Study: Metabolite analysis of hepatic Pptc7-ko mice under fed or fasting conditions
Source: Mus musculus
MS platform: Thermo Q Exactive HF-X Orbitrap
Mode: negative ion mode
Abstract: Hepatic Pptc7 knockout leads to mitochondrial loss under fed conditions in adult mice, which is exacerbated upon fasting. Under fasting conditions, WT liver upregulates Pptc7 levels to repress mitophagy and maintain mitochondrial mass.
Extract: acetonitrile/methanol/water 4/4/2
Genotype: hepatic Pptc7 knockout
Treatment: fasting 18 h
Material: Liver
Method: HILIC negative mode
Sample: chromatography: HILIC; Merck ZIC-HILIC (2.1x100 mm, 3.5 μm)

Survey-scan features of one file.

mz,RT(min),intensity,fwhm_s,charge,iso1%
171.0764,10.70,7.2e5,3,-,-
197.0561,10.70,7.2e5,4,-,-
307.6724,10.70,7.2e5,5,-,-
237.0360,10.70,6.0e5,3,-,-
306.4199,10.71,4.2e6,4,1,11
210.0877,10.71,2.1e6,5,-,-
313.1127,10.71,1.6e6,5,-,-
306.3616,10.71,1.0e6,3,-,-
179.0454,10.71,7.3e5,4,-,-
146.0580,10.72,3.5e6,4,-,-
101.0710,10.72,2.8e6,3,-,-
291.1314,10.72,1.6e6,3,-,-
84.0444,10.72,6.9e5,4,-,-
304.4838,10.72,5.5e5,3,-,-
87.0441,10.72,5.5e6,4,-,-
227.0644,10.72,3.2e6,5,-,-
304.7656,10.72,1.5e6,3,-,-
307.3955,10.72,1.4e6,3,-,-
241.0491,10.72,9.1e5,4,-,-
145.4904,10.72,8.3e5,3,-,-
144.6332,10.72,8.0e5,4,-,-
125.0346,10.72,5.8e5,5,-,-
412.5334,10.73,4.0e6,4,2,30
319.0265,10.73,1.8e6,5,-,-
300.0392,10.73,1.5e6,4,-,-
421.5387,10.73,9.1e5,3,-,-
308.0982,10.73,8.3e5,2,-,-
808.0647,10.73,7.7e5,4,-,-
377.0334,10.73,7.0e5,2,-,-
108.0114,10.74,2.5e6,4,-,-
393.5411,10.74,1.3e6,4,2,34
159.0765,10.74,8.6e5,4,-,-
788.0895,10.74,7.3e5,4,-,-
99.0440,10.74,6.2e5,4,-,-
253.0495,10.75,1.6e6,5,-,-
239.0340,10.75,9.9e5,5,-,-
133.3895,10.75,8.0e5,4,-,-
275.0215,10.77,4.8e6,3,1,12
72.9920,10.77,4.0e6,6,-,-
331.9475,10.77,2.2e6,3,1,14
274.0251,10.77,1.3e6,3,-,-
91.0291,10.77,1.3e6,7,-,-
90.0267,10.77,7.9e5,9,-,-
535.0370,10.78,3.2e6,4,1,19
232.9389,10.78,2.8e6,4,-,-
133.4701,10.78,1.0e6,3,3,33
188.1033,10.78,8.4e5,4,-,-
289.0174,10.78,8.2e5,3,-,-
399.0459,10.78,6.0e5,4,-,-
217.9912,10.79,1.1e6,4,-,-
234.9210,10.79,1.0e6,5,-,-
154.8756,10.79,7.2e5,5,-,-
618.0853,10.79,7.1e5,5,-,-
134.8934,10.80,2.7e6,6,1,14
235.9532,10.80,2.4e6,3,-,-
146.9649,10.80,2.4e6,4,-,-
310.9018,10.80,1.8e6,7,-,-
96.9751,10.80,1.7e6,7,-,-
208.9339,10.80,1.7e6,3,-,-
292.9456,10.80,1.5e6,5,-,-
216.0983,10.80,7.8e5,3,-,-
313.9308,10.80,7.6e5,3,-,-
210.9310,10.80,7.2e5,3,-,-
133.3909,10.80,6.8e5,7,-,-
132.9856,10.81,4.2e6,5,-,-
231.0982,10.81,2.4e6,5,1,11
292.8912,10.81,1.7e6,7,-,-
355.0879,10.81,1.1e6,8,-,-
120.0373,10.81,1.0e6,97,-,-
370.8683,10.81,8.5e5,6,-,-
187.0966,10.81,7.3e5,6,-,-
236.9875,10.82,4.9e6,8,-,-
161.0558,10.82,4.8e6,4,1,6
386.9689,10.82,1.0e6,6,-,-
348.9353,10.82,8.0e5,7,-,-
444.9231,10.82,6.6e5,7,-,-
314.9649,10.82,2.9e6,3,1,10
317.1350,10.82,2.8e6,3,1,19
316.1761,10.82,1.5e6,5,1,22
235.9912,10.82,1.4e6,8,-,-
195.9051,10.82,1.2e6,9,-,-
180.9898,10.82,1.0e6,3,-,-
204.9982,10.82,8.6e5,5,-,-
105.0182,10.82,6.4e5,10,-,-
272.8829,10.83,1.9e6,6,-,-
173.0810,10.83,1.9e6,5,-,-
207.9550,10.83,1.7e6,3,-,-
574.0585,10.83,1.1e6,4,1,30
426.9124,10.83,9.2e5,8,-,-
584.0205,10.83,7.2e5,3,-,-
313.9687,10.83,6.4e5,4,-,-
576.0328,10.83,6.1e5,3,-,-
564.8052,10.83,6.1e5,4,-,-
392.9427,10.83,6.0e5,3,-,-
78.9579,10.83,5.7e5,7,-,-
564.1773,10.83,5.6e5,6,-,-
156.0267,10.84,2.3e6,4,-,-
721.0018,10.84,1.2e6,3,-,-
113.0346,10.84,9.4e5,5,-,-
323.0280,10.84,7.4e5,6,-,-
